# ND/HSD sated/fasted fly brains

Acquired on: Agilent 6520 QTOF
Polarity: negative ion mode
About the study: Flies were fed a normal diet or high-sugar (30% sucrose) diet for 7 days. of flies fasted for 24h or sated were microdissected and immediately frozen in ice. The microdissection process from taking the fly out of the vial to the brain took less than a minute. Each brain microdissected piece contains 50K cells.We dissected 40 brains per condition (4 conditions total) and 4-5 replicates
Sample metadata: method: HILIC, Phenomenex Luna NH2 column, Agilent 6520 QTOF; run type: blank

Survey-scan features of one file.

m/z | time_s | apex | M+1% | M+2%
192.903 | 1656 | 1.6e3 | - | -
1040.040 | 1658 | 1.3e4 | 27 | 6
477.840 | 1658 | 1.7e3 | - | -
286.912 | 1659 | 4.8e3 | - | -
457.832 | 1659 | 2.8e3 | - | -
288.910 | 1660 | 2.5e3 | - | -
399.861 | 1660 | 1.3e3 | - | -
473.845 | 1661 | 5.1e3 | - | -
474.842 | 1662 | 1.9e4 | - | -
458.830 | 1662 | 2.2e3 | 30 | -
413.873 | 1662 | 1.9e3 | - | -
456.832 | 1663 | 7.2e3 | - | -
157.123 | 1663 | 1.4e3 | - | -
455.836 | 1664 | 1.9e3 | - | -
291.085 | 1671 | 1.3e3 | - | -
413.876 | 1673 | 1.7e3 | - | -
967.993 | 1674 | 1.3e3 | - | -
1040.041 | 1677 | 1.1e4 | 27 | 6
194.935 | 1680 | 1.3e3 | - | -
255.232 | 1682 | 1.6e3 | - | -
208.068 | 1690 | 1.3e3 | - | -
560.806 | 1690 | 1.2e3 | - | -
194.934 | 1691 | 1.3e3 | - | -
1040.039 | 1694 | 1.3e4 | 30 | 8
1015.981 | 1694 | 1.4e3 | - | -
983.999 | 1694 | 1.2e3 | 26 | -
380.908 | 1701 | 1.5e3 | - | -
194.940 | 1703 | 1.3e3 | - | -
248.972 | 1707 | 1.7e3 | - | -
380.904 | 1708 | 1.5e3 | - | -
520.848 | 1713 | 1.5e3 | - | -
210.926 | 1720 | 3.2e3 | - | -
233.925 | 1720 | 2.3e3 | - | -
208.070 | 1724 | 1.6e3 | - | -
257.923 | 1730 | 1.4e3 | - | -
413.863 | 1731 | 1.5e3 | - | -
285.048 | 1739 | 1.3e3 | - | -
194.940 | 1740 | 1.3e3 | - | -
455.835 | 1744 | 1.5e3 | - | -
248.974 | 1745 | 1.4e3 | - | -
270.880 | 1748 | 1.6e3 | - | -
288.908 | 1749 | 1.7e3 | - | -
255.235 | 1750 | 1.6e3 | - | -
416.873 | 1753 | 1.2e3 | - | -
255.233 | 1757 | 1.9e3 | - | -
1040.039 | 1759 | 2.1e4 | 25 | -
983.995 | 1759 | 2.2e3 | - | -
1030.012 | 1759 | 2.0e3 | - | -
691.973 | 1759 | 1.8e3 | - | -
285.045 | 1760 | 1.3e3 | - | -
477.840 | 1761 | 1.3e3 | - | -
257.924 | 1764 | 1.7e3 | - | -
193.054 | 1772 | 1.2e3 | - | -
270.881 | 1773 | 1.7e3 | - | -
288.909 | 1776 | 1.8e3 | - | -
288.908 | 1777 | 2.0e3 | - | -
413.875 | 1777 | 1.3e3 | - | -
435.084 | 1778 | 1.7e3 | - | -
399.862 | 1778 | 1.2e3 | - | -
233.924 | 1780 | 2.1e3 | - | -
255.233 | 1780 | 1.7e3 | - | -
210.925 | 1782 | 2.9e3 | - | -
318.888 | 1783 | 1.6e3 | - | -
285.099 | 1784 | 1.6e3 | - | -
174.956 | 1785 | 2.8e3 | - | -
439.875 | 1802 | 1.4e3 | - | -
257.924 | 1803 | 1.5e3 | - | -
248.973 | 1804 | 1.8e3 | - | -
255.235 | 1820 | 1.7e3 | - | -
186.973 | 1820 | 1.4e3 | - | -
157.123 | 1822 | 2.0e3 | - | -
285.096 | 1824 | 1.4e3 | - | -
552.818 | 1837 | 1.3e3 | - | -
577.819 | 1838 | 1.6e3 | - | -
194.939 | 1839 | 1.4e3 | - | -
691.975 | 1839 | 1.4e3 | - | -
356.994 | 1842 | 1.3e3 | - | -
234.923 | 1851 | 1.7e3 | - | -
257.924 | 1854 | 1.7e3 | - | -
370.868 | 1862 | 1.6e3 | - | -
208.070 | 1870 | 1.8e3 | - | -
210.926 | 1871 | 2.8e3 | - | -
536.807 | 1875 | 1.3e3 | - | -
210.922 | 1881 | 2.0e3 | - | -
519.849 | 1894 | 1.3e3 | - | -
255.233 | 1896 | 2.5e3 | 18 | -
248.973 | 1907 | 2.4e3 | - | -
270.881 | 1907 | 1.6e3 | - | -
257.923 | 1907 | 1.2e3 | - | -
156.946 | 1910 | 1.7e3 | - | -
194.937 | 1912 | 1.3e3 | - | -
210.922 | 1914 | 2.2e3 | - | -
983.995 | 1915 | 1.6e3 | - | -
285.099 | 1923 | 1.8e3 | - | -
210.924 | 1929 | 2.2e3 | - | -
248.975 | 1931 | 2.0e3 | - | -
435.083 | 1933 | 2.1e3 | - | -
578.815 | 1945 | 2.0e3 | - | -
398.863 | 1951 | 2.3e3 | - | -
248.973 | 1963 | 2.0e3 | - | -
270.881 | 1966 | 1.7e3 | - | -
312.907 | 1968 | 1.3e3 | - | -
312.908 | 1976 | 1.3e3 | - | -
210.923 | 1979 | 1.5e3 | - | -
274.883 | 1982 | 1.3e3 | - | -
435.085 | 1991 | 1.3e3 | - | -
285.096 | 1994 | 1.5e3 | - | -
194.938 | 1998 | 1.4e3 | - | -
192.903 | 1998 | 1.2e3 | - | -
208.070 | 1999 | 2.1e3 | - | -
156.947 | 2004 | 1.6e3 | - | -
210.925 | 2005 | 2.6e3 | - | -
255.233 | 2005 | 2.4e3 | - | -
233.924 | 2005 | 1.6e3 | - | -
270.882 | 2005 | 1.6e3 | - | -
285.047 | 2005 | 1.5e3 | - | -
234.923 | 2005 | 1.4e3 | - | -
356.994 | 2005 | 1.4e3 | - | -
440.871 | 2028 | 1.5e3 | - | -
310.903 | 2045 | 1.5e3 | - | -
285.047 | 2052 | 1.3e3 | - | -
270.881 | 2056 | 1.5e3 | - | -
249.018 | 2056 | 1.3e3 | - | -
233.924 | 2062 | 1.5e3 | - | -
208.072 | 2069 | 1.5e3 | - | -
983.996 | 2070 | 1.8e3 | - | -
193.054 | 2073 | 1.5e3 | - | -
395.866 | 2077 | 1.6e3 | - | -
234.925 | 2082 | 1.3e3 | - | -
194.938 | 2093 | 1.2e3 | - | -
208.068 | 2101 | 1.8e3 | - | -
395.868 | 2103 | 1.9e3 | - | -
194.938 | 2103 | 1.6e3 | - | -
210.924 | 2105 | 2.6e3 | - | -
1034.991 | 2106 | 1.7e3 | - | -
285.046 | 2110 | 1.3e3 | - | -
234.920 | 2112 | 1.2e3 | - | -
234.924 | 2115 | 1.3e3 | - | -
337.898 | 2118 | 2.8e3 | - | -
143.108 | 2119 | 1.5e3 | - | -
270.880 | 2120 | 1.5e3 | - | -
156.946 | 2122 | 1.4e3 | - | -
248.972 | 2123 | 3.7e3 | - | -
312.906 | 2124 | 1.7e3 | - | -
249.021 | 2124 | 1.3e3 | - | -
233.044 | 2124 | 1.2e3 | - | -
435.081 | 2126 | 1.6e3 | 35 | -
285.046 | 2128 | 1.3e3 | - | -
285.097 | 2131 | 1.5e3 | - | -
285.100 | 2142 | 1.9e3 | - | -
249.023 | 2142 | 1.6e3 | - | -
247.048 | 2151 | 1.6e3 | - | -
194.937 | 2152 | 1.4e3 | - | -
233.924 | 2158 | 1.5e3 | - | -
435.083 | 2171 | 1.3e3 | - | -
210.923 | 2172 | 2.5e3 | - | -
234.922 | 2172 | 1.5e3 | - | -
285.099 | 2175 | 2.0e3 | - | -
398.860 | 2175 | 1.6e3 | - | -
120.038 | 2190 | 1.5e3 | - | -
